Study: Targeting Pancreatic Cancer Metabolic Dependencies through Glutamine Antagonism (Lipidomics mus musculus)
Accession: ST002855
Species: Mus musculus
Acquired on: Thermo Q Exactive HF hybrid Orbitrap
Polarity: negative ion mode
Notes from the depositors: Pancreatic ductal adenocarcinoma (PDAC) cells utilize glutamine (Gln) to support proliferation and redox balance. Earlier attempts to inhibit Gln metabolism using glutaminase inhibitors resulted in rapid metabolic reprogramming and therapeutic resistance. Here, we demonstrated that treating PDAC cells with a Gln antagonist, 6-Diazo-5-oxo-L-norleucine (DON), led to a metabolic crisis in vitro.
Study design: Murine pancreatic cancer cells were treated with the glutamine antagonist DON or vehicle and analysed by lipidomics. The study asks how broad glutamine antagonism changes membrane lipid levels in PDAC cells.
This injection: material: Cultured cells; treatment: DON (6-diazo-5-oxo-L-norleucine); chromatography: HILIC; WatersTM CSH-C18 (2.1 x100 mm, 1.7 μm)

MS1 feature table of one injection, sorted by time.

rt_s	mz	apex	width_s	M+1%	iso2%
8	1565.9638	1.9e5	6	30	6
8	1465.9704	1.6e5	6	31	-
8	1365.9758	1.0e5	6	29	-
9	1665.9584	1.6e5	7	34	8
9	1765.9517	8.2e4	8	43	-
11	377.2732	5.9e4	33	20	-
68	367.2443	6.8e4	7	17	36
70	353.0492	2.6e5	5	21	-
70	357.0894	6.2e4	5	-	-
71	377.0860	1.1e5	5	-	-
77	373.0105	3.5e5	5	11	-
77	358.9950	3.2e5	8	9	-
77	387.0263	2.8e5	5	10	-
77	440.9980	2.7e5	6	10	-
77	508.9853	2.5e5	8	10	3
77	523.0010	2.2e5	6	14	-
77	426.9823	2.1e5	8	10	-
77	590.9891	2.1e5	6	12	-
77	455.0138	2.1e5	5	14	-
77	658.9767	1.6e5	8	15	5
77	672.9924	1.5e5	6	16	-
77	606.9630	1.4e5	8	15	7
77	605.0047	1.4e5	6	15	-
77	469.0292	1.3e5	5	-	-
77	537.0168	1.3e5	5	16	-
77	538.9751	1.3e5	6	15	6
77	688.9662	1.1e5	6	19	6
77	620.9785	9.9e4	6	13	-
77	756.9539	9.9e4	8	24	12
77	740.9800	9.1e4	6	17	-
77	687.0080	8.9e4	5	18	-
77	456.9721	8.7e4	8	10	8
77	754.9956	8.5e4	6	18	-
77	770.9698	8.4e4	6	17	-
77	470.9875	8.2e4	5	-	-
77	838.9570	7.9e4	6	21	-
77	388.9846	7.5e4	5	-	-
77	702.9821	7.5e4	6	-	-
77	808.9677	6.4e4	6	23	-
77	619.0202	6.4e4	5	-	-
77	403.0001	6.2e4	5	-	-
77	552.9911	6.2e4	6	-	-
77	822.9834	6.2e4	6	16	-
77	374.9688	6.1e4	8	-	-
77	906.9446	5.9e4	6	26	-
79	494.9700	1.8e5	8	10	4
79	576.9733	1.6e5	8	13	6
79	524.9593	1.5e5	8	10	6
79	674.9505	1.4e5	8	16	6
79	592.9474	1.4e5	8	15	6
79	644.9610	1.2e5	8	14	-
79	660.9350	1.1e5	8	16	-
79	412.9668	1.1e5	8	11	-
79	742.9384	1.0e5	8	17	9
79	562.9575	9.8e4	8	14	-
79	824.9416	8.9e4	6	16	-
79	442.9563	8.4e4	8	11	-
79	726.9643	8.1e4	8	16	-
79	810.9260	7.4e4	8	16	-
79	728.9227	6.4e4	8	20	-
79	892.9289	5.9e4	6	19	-
79	690.9246	5.8e4	8	14	-
80	510.9436	1.2e5	8	13	-
80	578.9315	8.9e4	8	14	-
80	480.9542	8.0e4	8	12	-
80	646.9192	5.9e4	8	17	-
84	411.1605	6.3e4	9	28	-
88	394.8874	2.0e5	7	13	55
94	382.1309	5.9e4	8	20	6
99	479.2839	1.0e5	8	29	5
102	396.1463	2.1e5	9	17	5
102	393.1721	1.5e5	20	23	4
102	379.1563	1.3e5	10	19	4
102	369.1274	7.7e4	9	20	38
112	410.1620	2.3e5	10	19	3
112	407.1876	1.9e5	10	22	4
112	383.1431	8.6e4	9	19	34
112	445.1339	6.3e4	9	19	8
112	475.1749	6.0e4	10	28	7
120	621.3048	7.4e4	9	31	-
121	428.2760	7.0e4	9	24	-
123	422.3274	5.1e6	8	27	4
123	408.3118	2.3e6	8	27	4
123	394.2960	9.0e5	8	26	3
123	597.3048	2.3e5	12	29	6
123	377.2727	1.2e5	8	25	5
123	384.2674	7.3e4	8	20	31
123	398.2829	6.8e4	8	27	35
123	411.2863	6.1e4	6	29	-
127	421.2032	1.2e5	10	25	3
128	424.1776	9.6e4	9	19	5
141	450.3593	1.2e5	9	29	-
142	353.2124	3.1e5	8	27	3
157	450.3585	1.3e7	8	29	5
157	422.3275	2.1e6	8	27	4
157	439.3174	2.0e5	8	26	-
157	377.2726	2.0e5	10	21	5
157	412.2986	1.5e5	8	25	32
157	426.3144	1.4e5	8	26	29
157	466.3532	7.5e4	6	28	-
157	452.3378	7.0e4	6	18	56
157	813.6730	6.0e4	6	62	23
158	436.3430	5.2e6	8	29	4
158	453.3329	1.1e5	8	34	-
160	456.3074	8.7e4	10	28	-
163	599.3206	1.3e5	8	30	5
163	554.3465	9.5e4	8	26	5
170	587.4067	1.5e5	8	29	5
171	580.3628	6.0e4	9	30	-
188	540.3675	9.8e4	8	28	5
189	437.2912	8.8e4	8	30	5
192	436.2836	7.8e4	8	-	-
196	566.3834	8.8e4	8	31	6
197	438.3001	2.1e5	7	22	2
205	464.3148	1.2e5	9	27	4
209	478.3899	3.8e6	6	32	5
209	464.3743	1.3e6	6	32	5
209	450.3589	4.7e5	6	28	4
209	377.2728	1.3e5	8	18	4
209	484.3387	8.0e4	6	20	-
209	505.3752	6.2e4	6	23	6
209	454.3457	5.7e4	6	38	39
213	358.2964	2.2e5	6	25	2
218	582.3785	1.1e5	7	33	6
219	472.2351	1.0e5	7	30	9
226	480.3099	9.0e4	7	27	3
226	433.3174	6.2e4	7	26	-
227	439.3068	1.3e5	7	28	4
238	395.2957	1.4e5	7	30	4
239	415.3069	3.0e5	7	27	3
239	401.2911	6.9e4	7	24	-
239	391.2627	5.9e4	7	28	36
248	465.3044	2.6e6	6	30	4
248	550.2824	2.1e5	6	32	3
248	547.3079	1.4e5	6	29	6
248	533.2921	8.4e4	6	24	5
248	523.2632	5.8e4	6	29	31
249	464.3150	6.2e4	7	-	-
261	449.3489	9.1e4	7	25	-
278	386.3280	3.5e5	7	24	3
278	372.3122	1.2e5	7	20	-
278	362.2835	1.0e5	7	22	35
282	839.1245	6.1e4	7	43	23
291	461.3489	8.5e4	7	26	-
291	437.3042	6.3e4	7	25	34
294	363.2520	1.4e5	7	22	2
294	366.2263	7.0e4	7	19	-
324	865.5042	6.7e4	7	63	19
332	365.2674	6.5e4	8	20	-
336	791.4884	6.2e4	7	52	14
379	365.2674	2.1e5	8	24	2
379	368.2419	1.1e5	7	15	-
379	351.2519	9.8e4	8	22	-
430	819.5197	2.5e5	8	53	16
434	881.5202	5.8e4	9	54	14
448	745.5039	1.4e5	9	48	10
482	771.5196	6.7e4	12	45	12
484	857.5201	6.2e4	8	52	19
493	807.5045	1.1e5	9	45	12
503	857.5199	3.6e5	8	49	15
507	833.5201	3.1e5	9	46	14
515	733.5513	1.6e5	8	42	10
516	883.5356	5.7e5	9	51	16
524	736.5147	2.8e5	8	45	10
537	759.5667	3.0e5	8	47	12
537	859.5353	1.1e5	14	47	15
540	745.5038	6.2e4	14	-	-
544	762.5300	5.5e5	8	44	12
544	748.5145	8.4e4	8	43	10
552	883.5356	1.9e5	8	52	17
561	859.5354	1.3e5	9	47	14
562	747.5196	5.8e4	9	-	-
563	788.5459	4.0e5	9	48	13
572	838.5616	8.4e4	8	50	15
575	871.5350	8.3e4	8	47	16
576	885.5513	1.1e5	9	53	15
578	843.5406	8.9e4	8	50	14
582	773.5350	2.8e5	16	45	13
587	789.5493	1.1e5	19	-	-
589	869.5562	3.3e5	10	50	16
593	747.5671	9.2e4	9	45	13
596	859.5356	6.5e4	8	48	16
598	814.5619	7.0e4	14	46	12
604	762.5303	6.6e4	12	48	9
611	736.4935	7.6e4	8	46	13
613	859.5355	2.4e5	13	51	15
613	909.5513	1.6e5	8	59	19
624	776.5460	8.8e4	10	47	14
627	885.5513	2.6e5	9	53	16
628	834.5306	1.2e5	9	-	-
640	835.5357	5.5e5	12	49	15
645	802.5618	6.0e4	9	48	15
657	885.5504	2.1e6	8	52	16
657	861.5505	1.4e6	9	51	14
657	967.5537	1.8e5	8	46	16
657	943.5535	1.1e5	10	51	18
657	499.3792	7.0e4	8	37	7
659	835.5351	7.5e4	8	50	14
659	814.5613	6.2e4	10	54	13
661	760.5141	2.6e5	10	45	11
663	911.5668	1.2e5	9	57	16
667	786.5301	1.6e5	17	50	-
674	747.5192	1.9e5	17	40	10
675	810.5305	8.2e4	10	51	14
681	836.5451	6.8e4	8	57	14
683	761.5818	3.0e6	8	45	12
683	747.5665	4.1e5	9	45	11
683	829.5694	1.9e5	9	46	14
683	737.5377	1.1e5	9	42	34
683	764.5567	9.8e4	9	47	12
684	843.5849	2.3e5	9	54	13
684	911.5726	9.6e4	9	43	16
684	687.5448	8.4e4	8	43	9
684	925.5885	6.7e4	9	51	14
687	553.8750	1.5e5	5	18	-
690	861.5505	2.4e5	17	51	15
690	491.3595	1.2e5	19	28	5
692	505.3753	4.1e5	13	34	5
692	365.3424	2.8e5	9	26	4
692	377.2729	1.8e5	12	19	5
692	773.5349	7.2e4	18	49	14
693	764.5456	3.8e5	9	45	13
693	463.3283	1.8e5	13	24	7
693	433.3355	8.4e4	13	27	4
693	367.2440	7.6e4	9	17	33
693	750.5301	7.0e4	9	41	10
698	873.5511	1.4e5	10	55	15
705	796.6546	1.3e5	9	45	14
710	748.5506	5.7e4	9	43	11
714	861.5505	8.6e4	15	47	15
714	824.5818	6.6e4	9	51	16
715	871.5714	6.5e4	12	-	-
716	858.5485	1.3e5	12	49	13
716	766.5168	7.0e4	12	44	29
716	793.5355	6.8e4	12	46	13
716	940.5515	6.5e4	12	43	13
718	790.5611	2.0e6	12	46	12
718	776.5455	2.6e5	12	47	13
718	872.5632	1.4e5	12	53	13
720	553.8750	7.0e4	5	-	-
729	887.5662	4.7e5	9	54	15
729	571.4694	1.9e5	9	36	6
729	849.5503	9.8e4	9	49	14
729	544.4503	9.6e4	9	36	31
731	840.5766	2.3e5	9	51	15
734	720.4979	1.2e5	9	44	11
738	816.5766	1.6e6	10	49	13
738	802.5609	2.0e5	10	50	14
738	898.5797	1.3e5	9	47	14
738	884.5640	1.0e5	10	50	15
740	786.5298	8.6e4	9	45	-
742	861.5505	9.2e4	9	50	16
744	788.5238	7.0e4	16	52	-
750	866.5924	1.8e5	18	51	15
751	847.5713	9.2e4	16	66	-
751	774.5297	5.7e4	12	43	-
755	871.5712	1.4e5	9	52	15
757	763.5977	7.7e5	9	45	13
757	749.5820	9.0e4	10	43	9
757	845.6008	7.2e4	9	41	13
758	597.4851	6.5e5	8	35	7
758	570.4660	2.9e5	8	35	30
758	594.5107	1.7e5	8	41	9
758	580.4948	8.5e4	8	41	8
762	758.5797	1.5e5	9	47	11
762	761.5540	1.0e5	10	48	-
762	734.5353	9.5e4	10	50	27
770	722.5140	1.0e5	8	53	11
779	738.5090	1.5e5	9	48	13
780	842.5924	2.5e5	14	48	14
781	748.5503	8.7e4	8	46	13
781	748.5294	6.3e4	10	55	13
783	597.4851	7.8e4	8	36	8
784	913.5819	8.4e4	8	61	19
785	887.5659	2.1e6	6	53	15
785	714.5083	4.8e5	8	41	11
786	850.5972	1.8e5	8	59	18
786	969.5691	1.8e5	6	60	18
788	778.5610	7.4e4	8	45	18
790	764.5242	4.7e5	9	47	12
790	846.5275	6.6e4	6	45	13
793	573.4850	1.5e5	6	32	6
793	546.4659	6.8e4	6	36	33
794	876.6129	1.6e5	8	57	19
795	774.5659	2.4e5	7	47	12
797	811.6203	1.4e6	7	48	12
797	797.6048	2.2e5	7	47	12
797	893.6237	1.3e5	7	52	11
797	879.6073	1.0e5	5	61	15
797	814.5950	8.1e4	7	44	-
797	787.5759	6.4e4	5	54	-
798	746.5135	8.6e5	7	49	11
798	750.5655	5.9e5	7	45	11
798	824.5814	2.5e5	7	51	18
798	828.5165	8.7e4	7	48	-
798	810.6142	8.6e4	7	-	-
798	736.5503	8.0e4	7	45	-
799	842.5919	2.6e5	8	48	14
801	804.5764	4.6e5	7	48	14
801	714.5082	1.0e5	11	47	13
801	790.5608	6.9e4	7	43	14
802	863.5655	3.6e6	6	52	15
802	945.5687	3.2e5	6	51	15
802	1027.5720	8.0e4	6	59	-
802	948.5436	7.6e4	6	51	-
802	921.5244	7.0e4	6	52	38
803	850.5971	1.3e5	9	50	-
806	772.5291	2.4e5	8	56	12
807	868.6075	1.8e5	8	51	18
807	599.5005	1.6e5	8	32	-
807	901.5815	6.6e4	7	53	-
807	572.4813	6.3e4	8	39	40
808	830.5921	4.3e5	7	50	13
808	585.4847	2.5e5	5	33	6
808	760.5948	1.2e5	7	40	-
808	558.4656	1.2e5	5	36	28
808	740.5241	1.1e5	10	46	-
808	582.5102	1.1e5	6	36	-
808	736.5501	9.2e4	7	44	-
808	596.5261	5.9e4	8	41	-
810	776.5814	2.7e6	6	48	11
810	762.5658	3.6e5	6	78	24
810	774.5658	2.2e5	11	43	-
810	858.5844	2.0e5	7	61	13
810	844.5685	1.4e5	7	49	11
810	779.5559	1.1e5	18	50	-
810	752.5374	1.0e5	8	48	32
811	788.5448	3.9e6	6	47	13
811	810.5268	4.7e5	6	49	13
811	892.5297	1.2e5	7	51	-
811	814.5605	1.2e5	8	52	-
811	846.5034	8.6e4	7	53	26
811	873.5226	7.2e4	7	49	-
811	895.5041	6.4e4	6	43	-
813	826.5968	1.7e6	6	51	14
813	748.5287	1.6e6	6	48	11
813	812.5811	2.2e5	6	48	-
813	764.5238	1.5e5	6	46	-
813	830.5322	1.4e5	6	48	-
813	908.6001	1.3e5	5	50	-
813	405.1399	9.8e4	82	-	-
813	894.5842	6.8e4	5	68	-
813	802.5550	6.5e4	7	65	-
814	409.1404	2.1e5	349	-	-
814	804.5762	1.1e5	7	-	-
814	800.5812	8.2e4	9	48	-
814	829.5713	7.9e4	7	-	-
814	408.1420	7.5e4	349	-	-
817	852.6124	1.7e6	5	52	16
817	774.5446	8.9e5	7	-	-
817	775.5487	7.4e5	7	32	-
817	838.5969	2.2e5	5	53	15
817	407.1397	1.5e5	350	-	-
817	934.6158	1.4e5	5	62	15
817	709.5521	1.3e5	5	30	-
817	891.5875	8.5e4	10	-	-
817	920.6003	8.4e4	5	55	-
817	856.5478	8.2e4	5	82	-
817	855.5870	8.1e4	7	47	-
817	828.5683	6.9e4	5	-	-
818	863.5655	8.9e4	6	-	-
820	672.4974	6.0e5	5	38	-
820	878.6280	3.1e5	5	63	16
820	740.5238	1.5e5	8	55	13
820	702.5080	6.7e4	19	45	-
820	754.5008	6.0e4	5	-	-
820	790.5003	5.8e4	5	53	-
821	722.5130	3.5e6	5	48	10
821	804.5162	3.3e5	5	45	-
821	807.4907	1.2e5	5	44	-
821	780.4717	7.7e4	5	40	-
821	886.5193	6.4e4	5	51	-
822	842.5917	2.3e5	7	51	-
822	892.6081	1.7e5	5	60	-
822	659.5023	5.9e4	9	43	-
824	748.5287	1.4e6	6	46	12
824	889.5812	7.0e5	5	54	17
824	873.5864	1.7e5	5	-	-
824	788.5809	1.6e5	16	44	-
824	830.5323	1.3e5	6	53	-
824	752.5224	1.0e5	5	-	-
824	766.5392	9.1e4	8	-	-
824	764.5809	8.2e4	7	48	-
824	699.5164	7.4e4	6	26	-
825	802.5969	1.0e6	8	50	13
825	728.5239	1.6e5	5	39	9
825	884.6002	8.6e4	8	50	19
826	789.6130	3.3e5	5	43	-
826	868.6077	2.1e5	8	55	-
828	792.5761	1.1e6	5	53	12
828	778.5603	1.6e5	5	-	-
828	860.5626	6.0e4	5	-	-
828	768.5317	5.7e4	5	-	-
829	674.5129	9.1e5	6	46	10
829	826.5967	1.0e5	7	47	-
829	756.5163	9.5e4	4	42	-
829	814.5969	8.9e4	7	49	-
829	877.5812	6.7e4	6	-	-
830	724.5287	4.0e6	6	48	11
830	806.5320	3.5e5	6	-	-
